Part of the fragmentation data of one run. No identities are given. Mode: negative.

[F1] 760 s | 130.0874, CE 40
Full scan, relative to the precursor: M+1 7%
faint [below 10%] | 88.0405
intense [above 30% of base peak] | 130.0874

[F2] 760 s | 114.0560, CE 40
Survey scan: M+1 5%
faint [below 10%] | 66.0348
intense [above 30% of base peak] | 114.0560

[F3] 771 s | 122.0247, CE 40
moderate [10-30%] | 56.9059 / 70.9850 / 79.9566
intense [above 30% of base peak] | 94.0298 / 122.0247

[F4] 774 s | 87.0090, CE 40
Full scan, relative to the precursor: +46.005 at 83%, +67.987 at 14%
moderate [10-30%] | 52.3320 / 71.3949 / 71.6689 / 72.6925 / 85.1956
intense [above 30% of base peak] | 87.0090

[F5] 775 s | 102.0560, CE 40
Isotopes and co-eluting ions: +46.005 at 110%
moderate [10-30%] | 72.0997
intense [above 30% of base peak] | 102.0557

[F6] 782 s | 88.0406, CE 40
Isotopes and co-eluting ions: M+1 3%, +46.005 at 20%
faint [below 10%] | 51.9343
intense [above 30% of base peak] | 88.0406

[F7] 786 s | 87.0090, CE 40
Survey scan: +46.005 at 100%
moderate [10-30%] | 52.6590
intense [above 30% of base peak] | 87.0091

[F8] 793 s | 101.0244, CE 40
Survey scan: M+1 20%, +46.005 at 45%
moderate [10-30%] | 79.9477 / 90.9811 / 96.9323
intense [above 30% of base peak] | 56.9956 / 57.0343 / 59.0137 / 86.0602 / 101.0243

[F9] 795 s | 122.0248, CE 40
moderate [10-30%] | 60.4599
intense [above 30% of base peak] | 64.5073 / 71.4972 / 76.4381 / 82.3062 / 93.4555 / 100.6057 / 122.0246

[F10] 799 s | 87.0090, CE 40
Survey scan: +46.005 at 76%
moderate [10-30%] | 50.6927 / 53.3561 / 58.3547 / 68.6110
intense [above 30% of base peak] | 87.0091

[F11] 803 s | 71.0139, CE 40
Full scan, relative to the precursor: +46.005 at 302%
intense [above 30% of base peak] | 71.0140

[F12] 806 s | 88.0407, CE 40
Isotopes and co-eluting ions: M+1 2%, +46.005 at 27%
faint [below 10%] | 79.3629
intense [above 30% of base peak] | 88.0407

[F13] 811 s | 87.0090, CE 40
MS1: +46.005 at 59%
moderate [10-30%] | 55.2277 / 56.0227 / 56.2505 / 71.9530 / 82.4424
intense [above 30% of base peak] | 87.0089

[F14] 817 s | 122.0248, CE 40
moderate [10-30%] | 58.0259 / 59.0136 / 68.0974 / 85.1120
intense [above 30% of base peak] | 60.0172 / 103.9215 / 122.0246

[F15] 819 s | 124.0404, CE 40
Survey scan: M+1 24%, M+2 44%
intense [above 30% of base peak] | 59.0136 / 69.2007 / 78.4696 / 79.5579 / 92.5297 / 97.6499 / 99.6591 / 104.4339 / 113.1794

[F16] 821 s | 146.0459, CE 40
intense [above 30% of base peak] | 52.3067 / 56.1098 / 68.9324 / 83.5489 / 87.4357 / 98.9210 / 113.6477 / 146.0465

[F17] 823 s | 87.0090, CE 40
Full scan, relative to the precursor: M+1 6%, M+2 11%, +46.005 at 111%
moderate [10-30%] | 64.7855
intense [above 30% of base peak] | 53.0965 / 87.0090

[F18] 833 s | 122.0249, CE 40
intense [above 30% of base peak] | 94.0297 / 113.9275 / 122.0246

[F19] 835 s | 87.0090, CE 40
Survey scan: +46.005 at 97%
moderate [10-30%] | 52.1271 / 64.4345 / 69.3553 / 69.8895
intense [above 30% of base peak] | 87.0089

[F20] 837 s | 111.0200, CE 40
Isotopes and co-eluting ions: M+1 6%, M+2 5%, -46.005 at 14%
faint [below 10%] | 67.0189 / 68.0832
intense [above 30% of base peak] | 111.0199

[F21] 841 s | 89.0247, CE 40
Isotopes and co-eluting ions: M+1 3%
faint [below 10%] | 56.9880 / 71.0136 / 87.0091
intense [above 30% of base peak] | 89.0246

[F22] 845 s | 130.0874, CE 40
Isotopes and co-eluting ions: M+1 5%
faint [below 10%] | 88.0406
intense [above 30% of base peak] | 130.0874

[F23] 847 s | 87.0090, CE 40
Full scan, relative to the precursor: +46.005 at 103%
moderate [10-30%] | 52.2049 / 54.3898 / 62.4148 / 74.3047 / 84.4401
intense [above 30% of base peak] | 87.0090

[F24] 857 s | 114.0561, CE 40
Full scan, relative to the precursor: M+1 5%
faint [below 10%] | 66.0350
intense [above 30% of base peak] | 114.0561

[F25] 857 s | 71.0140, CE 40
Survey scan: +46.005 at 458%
intense [above 30% of base peak] | 62.4484 / 71.0139

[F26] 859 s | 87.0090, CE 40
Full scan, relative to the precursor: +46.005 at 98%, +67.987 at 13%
moderate [10-30%] | 53.0513
intense [above 30% of base peak] | 55.8256 / 62.2382 / 87.0090

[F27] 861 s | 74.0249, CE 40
faint [below 10%] | 56.6228 / 57.9932 / 62.5178
intense [above 30% of base peak] | 74.0248

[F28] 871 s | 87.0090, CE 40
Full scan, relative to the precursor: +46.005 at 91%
moderate [10-30%] | 50.7903 / 53.2845 / 68.7943 / 74.4558 / 82.7678
intense [above 30% of base peak] | 87.0090

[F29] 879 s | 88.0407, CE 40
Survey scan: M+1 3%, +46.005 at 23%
faint [below 10%] | 80.1420
intense [above 30% of base peak] | 88.0406

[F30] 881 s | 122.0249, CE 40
moderate [10-30%] | 61.0179 / 68.0395 / 79.9082
intense [above 30% of base peak] | 60.0171 / 94.0300 / 122.0247

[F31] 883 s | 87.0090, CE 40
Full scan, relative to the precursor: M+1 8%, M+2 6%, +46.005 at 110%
moderate [10-30%] | 55.8595 / 56.3788 / 60.3765 / 61.5887 / 68.8056
intense [above 30% of base peak] | 87.0090

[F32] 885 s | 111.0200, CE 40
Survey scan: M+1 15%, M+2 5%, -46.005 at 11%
faint [below 10%] | 55.7001 / 56.0741 / 62.6165 / 67.0190 / 107.6028
intense [above 30% of base peak] | 111.0199

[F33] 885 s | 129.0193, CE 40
intense [above 30% of base peak] | 85.0299

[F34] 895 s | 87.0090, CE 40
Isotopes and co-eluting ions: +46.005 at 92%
moderate [10-30%] | 63.6842 / 68.0639 / 79.4960 / 81.0407 / 84.6708
intense [above 30% of base peak] | 87.0091

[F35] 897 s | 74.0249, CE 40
faint [below 10%] | 51.7104 / 51.8585 / 54.3642 / 56.2849 / 57.1215 / 64.7272 / 67.0748 / 71.0850
intense [above 30% of base peak] | 74.0248

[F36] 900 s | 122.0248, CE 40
moderate [10-30%] | 94.0296
intense [above 30% of base peak] | 82.5110 / 122.0244

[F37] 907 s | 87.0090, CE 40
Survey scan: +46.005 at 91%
intense [above 30% of base peak] | 59.4833 / 87.0090

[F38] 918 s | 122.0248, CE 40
moderate [10-30%] | 82.0823
intense [above 30% of base peak] | 60.0170 / 81.9026 / 122.0244

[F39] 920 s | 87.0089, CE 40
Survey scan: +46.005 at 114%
moderate [10-30%] | 51.0641 / 51.6333 / 52.1177 / 54.4832 / 55.3915 / 79.1036 / 83.8569
intense [above 30% of base peak] | 87.0089

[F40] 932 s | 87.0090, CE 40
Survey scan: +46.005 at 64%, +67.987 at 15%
moderate [10-30%] | 65.9625
intense [above 30% of base peak] | 87.0091

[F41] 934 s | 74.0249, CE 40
faint [below 10%] | 50.6018 / 51.4547 / 51.7369 / 58.6096
intense [above 30% of base peak] | 74.0249

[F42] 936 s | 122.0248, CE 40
moderate [10-30%] | 69.0791 / 111.9091
intense [above 30% of base peak] | 60.0171 / 94.0297 / 122.0248

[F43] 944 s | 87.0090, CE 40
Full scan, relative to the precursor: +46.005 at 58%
intense [above 30% of base peak] | 58.4753 / 60.4038 / 84.8933 / 87.0089

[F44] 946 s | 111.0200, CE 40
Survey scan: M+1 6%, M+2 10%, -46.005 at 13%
faint [below 10%] | 92.0469 / 105.9889
intense [above 30% of base peak] | 111.0200

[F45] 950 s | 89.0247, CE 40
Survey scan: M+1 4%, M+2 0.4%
faint [below 10%] | 55.9111
intense [above 30% of base peak] | 89.0247

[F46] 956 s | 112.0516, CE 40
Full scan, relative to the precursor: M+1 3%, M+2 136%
faint [below 10%] | 68.9957
intense [above 30% of base peak] | 112.0516

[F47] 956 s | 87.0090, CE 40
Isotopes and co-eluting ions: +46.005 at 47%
moderate [10-30%] | 54.4656 / 56.9144 / 66.3721 / 78.4736 / 78.6935
intense [above 30% of base peak] | 67.4026 / 87.0089

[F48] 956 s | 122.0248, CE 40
intense [above 30% of base peak] | 59.0136 / 60.0171 / 78.0351 / 94.0294 / 122.0246

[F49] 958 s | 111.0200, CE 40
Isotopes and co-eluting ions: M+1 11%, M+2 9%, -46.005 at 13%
faint [below 10%] | 54.4260 / 63.7352 / 66.5472 / 67.4171 / 88.5314 / 90.3082 / 105.6018
intense [above 30% of base peak] | 111.0200

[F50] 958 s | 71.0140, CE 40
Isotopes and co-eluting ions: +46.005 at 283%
intense [above 30% of base peak] | 60.6304 / 71.0140

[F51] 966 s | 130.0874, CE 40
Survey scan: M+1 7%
faint [below 10%] | 88.0406
intense [above 30% of base peak] | 130.0874

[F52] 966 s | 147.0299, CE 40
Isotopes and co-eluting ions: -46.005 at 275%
intense [above 30% of base peak] | 59.0137 / 61.9882 / 68.0268 / 85.0297 / 87.0090 / 101.0243 / 129.0194 / 144.1512 / 147.0307

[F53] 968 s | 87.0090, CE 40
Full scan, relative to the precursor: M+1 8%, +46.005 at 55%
moderate [10-30%] | 52.4328
intense [above 30% of base peak] | 87.0090

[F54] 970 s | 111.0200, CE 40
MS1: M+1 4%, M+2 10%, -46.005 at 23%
faint [below 10%] | 51.2819 / 70.5178 / 82.6557 / 99.2669
intense [above 30% of base peak] | 111.0200

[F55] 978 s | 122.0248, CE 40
moderate [10-30%] | 61.9883 / 117.8495
intense [above 30% of base peak] | 94.0298 / 122.0247

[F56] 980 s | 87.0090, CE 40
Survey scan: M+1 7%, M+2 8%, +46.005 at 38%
intense [above 30% of base peak] | 54.4070 / 62.0638 / 82.7612 / 87.0092

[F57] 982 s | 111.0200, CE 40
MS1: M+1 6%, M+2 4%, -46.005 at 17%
faint [below 10%] | 50.2353 / 59.8589
intense [above 30% of base peak] | 111.0199

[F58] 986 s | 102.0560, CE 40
moderate [10-30%] | 78.2794
intense [above 30% of base peak] | 102.0559

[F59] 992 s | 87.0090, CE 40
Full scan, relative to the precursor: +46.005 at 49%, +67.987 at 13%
moderate [10-30%] | 53.6949 / 62.9593 / 69.9916 / 75.8515 / 83.5486
intense [above 30% of base peak] | 87.0089

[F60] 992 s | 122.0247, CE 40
moderate [10-30%] | 59.0136 / 61.0178 / 68.8856 / 75.0088
intense [above 30% of base peak] | 60.0170 / 61.9882 / 77.0238 / 94.0299 / 122.0246

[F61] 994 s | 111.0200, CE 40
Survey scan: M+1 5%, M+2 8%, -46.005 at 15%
faint [below 10%] | 50.3360 / 55.7841 / 61.2832 / 63.2296 / 67.0189 / 67.9410 / 73.7400 / 80.4044 / 92.2897 / 95.7017 / 96.4930 / 100.4864 / 107.3016
intense [above 30% of base peak] | 111.0199

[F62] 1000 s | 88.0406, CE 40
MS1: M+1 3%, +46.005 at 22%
faint [below 10%] | 62.2723 / 83.5819
intense [above 30% of base peak] | 88.0406

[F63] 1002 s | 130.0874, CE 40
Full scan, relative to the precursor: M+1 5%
faint [below 10%] | 88.0408
intense [above 30% of base peak] | 130.0874

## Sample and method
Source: Homo sapiens
MS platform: Thermo Q Exactive Plus Orbitrap
Run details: material: peripheral blood myeloid cells; clinical group: glioblastoma; treatment: PBMC; chromatography: HILIC; Water''s Xbridge amide (100 x 3mm, 3.5 um)
Project: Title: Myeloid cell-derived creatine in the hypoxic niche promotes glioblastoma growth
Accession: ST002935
